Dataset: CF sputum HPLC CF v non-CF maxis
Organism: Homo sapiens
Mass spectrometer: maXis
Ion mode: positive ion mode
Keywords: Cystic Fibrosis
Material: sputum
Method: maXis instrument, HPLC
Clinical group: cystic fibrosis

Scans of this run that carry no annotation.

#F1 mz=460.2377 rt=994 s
DOMINANT [>60%]: 233.1122	130.0656	118.0862
MAJOR [25-60%]: 414.2279	198.0749	187.1075	159.0917	129.1022
MINOR [5-25%]: 397.2236	389.1423	369.2313	330.6888	330.1832	302.1174	299.2071	285.0876	274.1190	259.0848	247.1126	244.1289	242.1479	234.1167	229.1570	228.1107	227.1718	217.0829	215.1071	212.1406	201.1215	197.1266	152.0677	132.1034	131.0687	120.0797	119.0857	110.0727

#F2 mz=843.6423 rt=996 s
DOMINANT [>60%]: 839.3677	796.6257	747.6732	615.3450	532.9409	229.1553	214.9675

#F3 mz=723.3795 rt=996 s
DOMINANT [>60%]: 213.1604	185.1650
MAJOR [25-60%]: 229.1547	214.1661
MINOR [5-25%]: 721.3474	700.4885	689.0853	687.3536	675.8972	675.6758	608.1656	584.2150	573.2385	557.2457	539.2520	524.7068	516.2929	442.2264	414.2047	410.1764	385.2092	360.1500	357.2183	325.1982	300.1909	299.1087	273.1775	270.1906	243.1313	216.1526	212.8361	201.1226	200.1033	182.0783	173.1210	77.0791

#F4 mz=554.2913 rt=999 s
DOMINANT [>60%]: 201.1232	173.1285
MAJOR [25-60%]: 318.1412	270.1435	267.1328	189.0865	120.0799
MINOR [5-25%]: 371.1916	354.1752	353.1848	336.1543	325.1812	319.1477	290.1576	288.1526	268.1339	249.1246	243.1305	242.1394	211.1461	202.1263	190.0906	174.1304	171.0776	167.0892	166.0857	161.0906	159.0922	143.1168	143.0823	136.0760	132.1015	129.1013	128.1043	116.0711	113.0702

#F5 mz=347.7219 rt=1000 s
DOMINANT [>60%]: 251.1489	223.1550	187.1428	132.1019	110.0715
MAJOR [25-60%]: 178.1315	176.1090
MINOR [5-25%]: 344.1745	322.1915	302.1536	295.1197	277.1707	268.1759	252.1536	242.1487	233.1480	233.0041	227.1043	225.1225	224.1549	215.1393	214.1782	204.1327	203.1418	201.1222	189.1557	188.1501	170.1361	164.0827	157.1352	142.1214	138.0661	120.0822	111.0776	102.0727	101.0742

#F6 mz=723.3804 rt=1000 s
DOMINANT [>60%]: 213.1591
MAJOR [25-60%]: 185.1649
MINOR [5-25%]: 719.8369	696.8991	689.3566	675.6912	675.5052	573.2499	517.2173	454.2010	454.0146	401.1746	399.2178	357.2154	313.2281	301.1490	300.1958	284.1340	273.1627	272.1788	269.1849	265.1618	263.1100	243.1340	240.1134	235.1424	229.1544	219.1149	203.1384	186.1689	160.9815	136.0873	120.0619	118.0855	117.0591	115.0845

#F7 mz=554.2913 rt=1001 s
DOMINANT [>60%]: 173.1287
MAJOR [25-60%]: 318.1451	270.1437	267.1327	201.1228	189.0862	166.0860	161.0922
MINOR [5-25%]: 372.1930	371.1924	354.1696	343.1978	336.1546	325.1858	288.1551	284.1587	271.1440	268.1379	249.1223	202.1276	190.0906	174.1313	171.0751	143.0811	129.1030	120.0814	116.0693
TRACE [<5%]: 353.1832	337.1634	319.1468	277.1133	257.1505	175.1053	136.0775	126.0933	115.9621

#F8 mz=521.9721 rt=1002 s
DOMINANT [>60%]: 258.1443	129.1018
MAJOR [25-60%]: 246.1796	145.0596	136.0744	120.0806
MINOR [5-25%]: 496.3418	359.2721	341.2221	331.1591	293.1185	285.2008	284.1917	281.1521	280.1235	278.1538	261.0871	260.1444	259.1475	249.1571	243.1337	242.1519	239.0989	230.1474	229.1559	229.1162	227.1780	212.1064	203.1049	199.1826	187.1051	171.1109	166.0865	143.1251	137.0802	118.0855

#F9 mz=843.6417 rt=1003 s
DOMINANT [>60%]: 840.3796	839.9878	835.5626	834.3331	834.1207	832.1901	825.6899	798.0576	779.2977	638.2607	487.2513	408.7081	391.1829	386.6896	380.6923	372.1792	317.0328	314.3728	266.1892	253.1225	229.1478

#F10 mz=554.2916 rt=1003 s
DOMINANT [>60%]: 173.1293
MAJOR [25-60%]: 318.1443	201.1228	189.0870	166.0859	161.0927
MINOR [5-25%]: 371.1918	354.1647	353.1839	343.1961	336.1530	319.1455	306.1484	289.1598	288.1544	270.1444	268.1432	267.1359	249.1221	215.1314	202.1251	187.0841	174.1308	171.0765	167.0869	159.0908	143.0825	136.0808	132.0996	130.0659	129.1015	127.0880	120.0807
TRACE [<5%]: 326.1674	168.0899	117.0766

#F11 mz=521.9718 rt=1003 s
DOMINANT [>60%]: 258.1440	129.1027
MAJOR [25-60%]: 246.1784	136.0750
MINOR [5-25%]: 503.3054	386.7678	371.2276	359.2685	343.2373	284.1900	259.1483	249.1559	242.1905	242.1549	240.1393	239.1077	233.1448	231.0627	230.1507	229.1545	221.0882	215.1443	203.1007	200.1860	199.1774	182.0829	173.1271	171.1140	145.0625	143.1200	133.0638	132.1035	127.0490	120.0813	117.0674	104.0521

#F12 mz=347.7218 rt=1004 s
DOMINANT [>60%]: 251.1490
MAJOR [25-60%]: 344.1693	223.1550	132.1015	110.0712
MINOR [5-25%]: 345.1808	322.1860	313.1885	304.1116	295.1709	269.1849	252.1493	243.1557	242.1528	224.1558	209.1065	203.1356	187.1445	185.1323	178.1347	176.1105	157.1317	143.1212	121.0835	120.0816	111.0739
TRACE [<5%]: 268.1838	250.1609	234.1487	231.0930	220.8132	217.1385	165.1092	147.1146	127.0489	101.0442

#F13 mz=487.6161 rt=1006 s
DOMINANT [>60%]: 182.0811	136.0752
MAJOR [25-60%]: 244.0937	239.1046	193.0965	165.0554	129.1007
MINOR [5-25%]: 472.2499	367.2744	357.2146	357.1763	353.2224	340.1438	339.2394	266.1130	245.1855	245.0735	240.1180	233.1301	229.1574	222.1253	215.1387	209.1598	205.0966	201.1275	188.1126	183.0868	173.1289	171.1094	166.0848	166.0622	159.1102	141.0976	137.0760	132.1025	120.0793

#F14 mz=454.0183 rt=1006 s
DOMINANT [>60%]: 173.1277
MAJOR [25-60%]: 386.1764	215.1420	201.1225	129.1034
MINOR [5-25%]: 436.3342	435.3283	368.2329	358.2170	356.2263	352.1982	351.7018	342.2197	313.9005	302.1605	271.1511	254.1897	254.1603	243.1410	231.1739	229.1526	229.1157	226.1195	214.1941	200.1391	197.1573	197.1295	187.1420	186.1286	181.1298	174.1334	136.0769	130.0475	120.0808	118.0878	102.0545

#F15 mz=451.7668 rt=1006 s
DOMINANT [>60%]: 173.1275
MAJOR [25-60%]: 102.0546
MINOR [5-25%]: 436.3289	435.3437	434.2686	401.2264	386.1734	384.2116	353.2132	351.6995	339.2016	302.1752	299.1996	293.1627	285.1940	271.1568	265.1553	255.1705	254.1604	243.1326	242.1139	235.1104	226.1198	216.1420	215.1412	213.0874	201.1249	197.1267	187.1432	174.1335	173.0870	173.0642	169.1359	167.1186	129.1039	118.0843

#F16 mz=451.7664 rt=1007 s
DOMINANT [>60%]: 173.1283
MINOR [5-25%]: 435.3351	401.2347	352.1978	351.6973	342.6978	302.1679	293.1573	279.1653	254.1609	244.1543	215.1395	201.1220	187.1447	185.1295	174.1327	129.1016	120.0825	118.0878
TRACE [<5%]: 436.3292	429.2256	386.1796	384.2007	358.1607	314.1930	284.1606	243.1349	241.1929	237.1295	229.1536	226.1200	199.1737	196.1453	186.1224	185.0862	132.1015

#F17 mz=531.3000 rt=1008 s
DOMINANT [>60%]: 215.1381
MINOR [5-25%]: 362.2114	272.1719	263.1372	216.1419	136.0738	120.0816
TRACE [<5%]: 460.1737	424.2279	411.2119	398.1564	374.2147	363.2159	344.1936	337.7023	304.1523	300.1877	299.1706	295.1736	285.1571	258.1310	249.1203	245.1286	243.1300	233.1639	231.1717	228.1297	215.0981	187.1447	186.1219	169.1325

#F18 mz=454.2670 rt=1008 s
DOMINANT [>60%]: 173.1280
MINOR [5-25%]: 436.3344	435.3314	429.2202	401.2308	386.2401	386.1783	380.2719	367.2516	352.2028	351.6940	302.1671	293.1635	287.1414	279.1672	271.1517	254.1594	243.1357	229.1542	228.1342	226.1188	204.1328	202.1280	201.1243	187.1459	185.0964	175.1306	174.1326	157.0969	136.0758	132.1050	129.1030	120.0820	118.0832	110.0707	102.0588

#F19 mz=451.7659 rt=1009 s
DOMINANT [>60%]: 173.1292
MINOR [5-25%]: 401.2269	386.1758	351.6963	254.1606	201.1224	174.1299
TRACE [<5%]: 429.2277	352.6997	352.2047	302.1699	293.1602	271.1507	237.1369	236.1463	226.1144	215.1400	205.1178	202.1254	132.0999	120.0801	118.0862

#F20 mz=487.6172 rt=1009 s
DOMINANT [>60%]: 239.1018	182.0810
MAJOR [25-60%]: 247.1132	244.0939	215.1385	193.0965	165.0538	136.0758	129.1013
MINOR [5-25%]: 398.2174	396.2639	371.2156	357.1823	340.1460	311.1695	299.2073	257.1638	245.1894	239.1509	229.1542	229.1163	201.1247	199.1808	194.1031	187.1083	183.0839	171.1098	166.0878	166.0591	143.1176	141.1025	137.0763	133.0606	132.1018	120.0817	102.0560

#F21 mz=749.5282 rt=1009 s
DOMINANT [>60%]: 591.4200
MAJOR [25-60%]: 592.4219	158.1179	116.1054	115.0754
MINOR [5-25%]: 620.6630	593.4241	574.4291	573.4103	565.2647	493.1487	456.2413	434.3318	341.1940	308.1259	253.1227	251.1052	246.1023	242.1448	235.1120	229.1519	228.1248	205.0951	203.1443	197.1266	187.1108	170.1076	166.0883	161.0395	136.0730	127.0749	118.0876	117.1153	112.0884	111.0741	86.0462

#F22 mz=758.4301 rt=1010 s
DOMINANT [>60%]: 187.1081
MAJOR [25-60%]: 288.1546
MINOR [5-25%]: 401.2381	229.1562	188.1097
TRACE [<5%]: 665.3712	402.2458	289.1574

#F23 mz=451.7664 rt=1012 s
DOMINANT [>60%]: 173.1285
MINOR [5-25%]: 401.2276	352.2007	351.6998	293.1602	254.1608	201.1228	174.1313	128.1070	118.0858
TRACE [<5%]: 302.1697	136.0748

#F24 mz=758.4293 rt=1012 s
DOMINANT [>60%]: 187.1072
MAJOR [25-60%]: 288.1545
MINOR [5-25%]: 188.1096
TRACE [<5%]: 401.2394	289.1613	189.1128

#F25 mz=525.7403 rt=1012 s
DOMINANT [>60%]: 273.1347
MAJOR [25-60%]: 301.1298	284.1014	260.1954	132.1010	129.1023
MINOR [5-25%]: 520.2803	492.1426	491.1414	460.1944	444.1778	399.1294	371.2262	274.1408	256.1063	240.1336	229.1546	225.0654	215.1407	201.0884	199.0871	187.1421	187.1065	187.0884	185.0548	173.0952	170.0620	169.0746	159.0921	143.0461	142.0593	136.0745	131.0694	130.1039	130.0652	120.0837

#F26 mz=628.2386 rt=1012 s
DOMINANT [>60%]: 213.1593	185.1649
MAJOR [25-60%]: 166.0857
MINOR [5-25%]: 628.2408	625.3158	529.2663	513.3363	480.2017	429.2591	428.2477	401.2583	399.2218	348.1353	346.1377	344.1438	316.1226	301.2020	300.1902	295.1480	292.1264	284.1709	260.0898	215.1476	214.1630	201.1250	188.1181	187.1045	186.1657	157.0081	145.0946	136.0741	132.1022	131.0532	120.0795	103.0546	102.0560

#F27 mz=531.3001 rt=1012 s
DOMINANT [>60%]: 215.1392
MAJOR [25-60%]: 187.1430	120.0807
MINOR [5-25%]: 529.3282	454.2477	451.2230	401.2095	399.2410	398.2369	385.2238	373.1655	362.2098	350.6992	346.1806	340.1996	300.1878	300.1543	288.0820	268.1357	263.1415	242.1418	235.1037	227.1089	225.1290	216.1404	207.1148	201.1265	200.1134	188.1485	187.1057	173.1236	166.0830	159.1127	141.1022	132.1033	101.0682

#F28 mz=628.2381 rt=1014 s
DOMINANT [>60%]: 185.1641
MAJOR [25-60%]: 213.1589
MINOR [5-25%]: 541.3223	515.2365	486.2021	428.2522	415.2156	400.2554	365.1933	358.1494	315.1681	300.1872	294.1475	292.1306	282.1770	277.1194	258.1608	229.1560	216.1059	214.1613	203.1256	201.1250	193.1414	189.0847	187.1659	187.1419	187.1062	186.1657	182.0852	173.1255	166.0874	157.1726	132.0995	120.0806	106.0818	101.0822

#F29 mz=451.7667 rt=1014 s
DOMINANT [>60%]: 173.1285
MINOR [5-25%]: 401.2329	351.6990	302.1692	293.1603	254.1608	201.1226	174.1310
TRACE [<5%]: 352.2011	342.6977	279.1643	237.1316	118.0869

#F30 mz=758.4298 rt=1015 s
DOMINANT [>60%]: 187.1082
MAJOR [25-60%]: 288.1517
MINOR [5-25%]: 753.0975	743.3629	698.3905	501.3637	465.2028	414.2168	401.2414	343.6921	306.1364	299.1746	295.1675	289.1566	283.1441	281.1192	254.1623	229.1593	216.1029	204.0844	203.1454	189.1087	188.1107	183.0857	165.0632	145.0960	129.1054	121.1010	120.0640
TRACE [<5%]: 495.0933	489.2227	221.1029	219.1296	200.0993	169.1314	144.1349

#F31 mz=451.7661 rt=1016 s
DOMINANT [>60%]: 173.1284
MINOR [5-25%]: 417.2377	402.2278	401.2285	352.1980	351.6994	342.6945	302.1682	293.1611	254.1591	230.0763	201.1235	174.1320	118.0864
TRACE [<5%]: 435.3297	279.1650	202.1251	128.1081

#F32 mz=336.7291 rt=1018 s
DOMINANT [>60%]: 327.2140	299.2195
MAJOR [25-60%]: 214.1304	197.1038	143.1160	132.1030
MINOR [5-25%]: 334.0704	329.2089	328.2371	321.2236	309.2026	300.2195	282.1942	269.1751	268.1668	236.9813	233.1477	231.1543	217.0567	215.1296	213.1424	201.1143	197.1296	187.1440	186.1354	169.1070	158.1161	157.1067	141.1478	141.0692	133.0981	128.0841	126.1274	116.0655	112.0874	99.9858

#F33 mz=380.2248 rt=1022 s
DOMINANT [>60%]: 187.1440
MAJOR [25-60%]: 142.1219	120.0807
MINOR [5-25%]: 273.0511	188.1487	169.1307	160.1175	143.1181	136.0747	126.1263	126.0928	124.1096	119.0845	101.0713
TRACE [<5%]: 350.2024	336.1815	306.0565	297.1144	296.0359	271.0410	267.0527	256.1396	234.0889	215.1454	214.1283	205.9976	202.0814	188.0663	183.1562	164.0890	151.1229	149.0307	120.1011	112.1080	109.1006	86.0997

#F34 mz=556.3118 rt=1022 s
DOMINANT [>60%]: 187.1073
MAJOR [25-60%]: 188.1098
MINOR [5-25%]: 470.2250	438.2261	428.2389	398.2790	371.2516	370.2448	342.2029	323.1705	307.1441	306.1472	305.7018	302.1353	300.1963	295.1612	243.1370	235.1053	229.1579	228.1321	227.1768	215.1368	207.1091	200.1416	189.1202	186.1180	183.1530	182.0845	176.1033	173.0583	166.0860	155.0785	132.1001	120.0794	119.0749	96.9184

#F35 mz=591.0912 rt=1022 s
DOMINANT [>60%]: 166.0859
MAJOR [25-60%]: 189.0865	120.0807
MINOR [5-25%]: 558.5633	486.2986	456.2882	387.1864	384.2422	377.1512	364.1468	362.1923	342.2158	340.1846	339.1627	326.1886	318.1205	301.1754	285.1941	277.1235	262.1532	237.1248	233.1499	229.1638	224.1495	215.1388	201.0893	187.1446	173.1272	173.0865	167.0932	160.0948	159.1152	159.0787	131.0845	121.0847	104.0511

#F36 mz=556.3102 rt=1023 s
DOMINANT [>60%]: 187.1074
MAJOR [25-60%]: 237.1235	166.0856	136.0755	120.0799
MINOR [5-25%]: 553.3412	522.2371	512.3074	439.3131	439.2214	398.2767	390.1652	370.2804	325.1545	283.1396	279.1828	277.1147	267.1678	261.1563	253.1169	235.1060	226.1183	219.1361	215.1397	201.1217	188.1145	188.0702	182.0810	177.1104	175.0885	159.0868	155.0892	131.1124	129.1011	121.0854	71.0860

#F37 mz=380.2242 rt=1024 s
DOMINANT [>60%]: 187.1438
MAJOR [25-60%]: 142.1231	101.0705
MINOR [5-25%]: 188.1449	186.0731	166.0862	152.1056	144.1205	143.1173	136.0756	124.1124	121.0859	120.0800	113.0693
TRACE [<5%]: 335.1287	320.1128	285.1067	283.1429	242.1634	231.0810	222.0232	210.1011	175.1163	175.0806	171.1222	169.1361	165.0172	159.0860	155.0957	146.0987	131.0577	126.0945	119.0821	102.0695	98.0969	96.0805

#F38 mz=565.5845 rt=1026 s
DOMINANT [>60%]: 239.1047	182.0818
MAJOR [25-60%]: 314.2072	296.1981	253.1170	165.0547	136.0752
MINOR [5-25%]: 548.2921	477.2684	453.2329	450.2719	449.2741	366.2086	344.1518	315.2137	297.1963	277.1546	268.2024	254.1196	249.1578	240.1079	221.0880	217.1154	215.1401	201.1209	197.1705	193.1000	186.1199	183.0828	171.1117	166.0592	143.1191	137.0792	132.1015	129.1031	120.0806

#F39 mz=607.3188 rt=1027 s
DOMINANT [>60%]: 242.1493	201.0876	185.1288	177.1009	120.0812
MAJOR [25-60%]: 389.2270	361.2231	348.1527	334.1404	287.1767	277.1159	249.1250	243.1532	219.0986	205.0972	159.0909	157.1344
MINOR [5-25%]: 561.3132	473.2291	460.2504	405.1749	390.2184	366.1713	360.1500	344.1915	263.1100	220.1017	213.0905	211.1442	206.0992	202.0919	187.1091	183.1485	166.0873	155.0823	132.0794

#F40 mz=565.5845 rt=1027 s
DOMINANT [>60%]: 253.1171	239.1013	182.0803	136.0757
MAJOR [25-60%]: 449.2715	366.1989	296.1970	277.1552	165.0547
MINOR [5-25%]: 477.2675	450.2744	399.1475	367.2104	365.1905	341.2161	315.2107	314.2070	297.1994	284.1958	254.1253	249.1551	244.1235	241.1071	240.1040	217.1126	201.1244	193.0959	188.1302	171.1115	166.0829	155.1205	143.1194	129.1025	120.0826	91.1128	75.0211
